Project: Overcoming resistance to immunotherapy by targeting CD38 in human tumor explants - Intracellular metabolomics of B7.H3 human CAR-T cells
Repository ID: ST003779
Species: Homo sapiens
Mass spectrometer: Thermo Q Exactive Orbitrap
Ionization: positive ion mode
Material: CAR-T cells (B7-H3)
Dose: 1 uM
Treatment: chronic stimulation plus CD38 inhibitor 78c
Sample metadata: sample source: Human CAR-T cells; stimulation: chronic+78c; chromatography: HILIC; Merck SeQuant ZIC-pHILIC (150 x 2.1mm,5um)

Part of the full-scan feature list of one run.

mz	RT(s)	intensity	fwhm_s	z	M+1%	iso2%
84.045	518	4.3e5	21	-	-	-
391.028	518	3.0e5	10	-	-	-
397.126	518	2.8e5	8	-	-	-
189.985	520	4.9e5	10	-	-	-
274.093	520	4.9e5	13	-	-	-
129.018	520	4.8e5	9	-	-	-
403.010	520	2.9e5	8	-	-	-
346.058	520	2.5e5	5	-	-	-
236.014	521	2.3e6	10	1	7	-
187.069	521	1.7e6	5	-	-	-
147.029	521	1.3e6	9	-	-	-
718.022	521	1.2e6	5	-	-	-
80.948	521	1.0e6	5	-	-	-
716.025	521	9.7e5	5	-	-	-
720.020	521	9.1e5	5	-	-	-
722.017	521	6.2e5	6	-	-	-
343.006	521	4.9e5	7	-	-	-
714.029	521	4.4e5	6	-	-	-
307.026	521	4.4e5	10	-	-	-
504.013	521	4.4e5	5	-	-	-
293.973	521	4.2e5	12	-	-	-
82.945	521	4.0e5	7	-	-	-
506.010	521	3.2e5	6	-	-	-
341.009	521	3.0e5	12	-	-	-
252.096	521	2.8e5	26	-	-	-
345.003	521	2.7e5	14	-	-	-
556.055	522	4.3e5	16	-	-	-
243.061	522	3.6e5	16	-	-	-
873.075	522	2.5e5	8	-	-	-
287.044	523	1.6e6	15	-	-	-
342.044	523	1.5e6	16	-	-	-
203.055	523	9.7e5	5	-	-	-
389.057	523	9.1e5	16	-	-	-
190.035	523	7.5e5	13	-	-	-
181.038	523	5.9e5	16	-	-	-
397.045	523	3.1e5	15	-	-	-
85.029	523	2.4e5	20	-	-	-
132.077	524	1.7e6	3	-	-	-
208.045	524	4.4e5	14	-	-	-
445.054	524	3.3e5	16	-	-	-
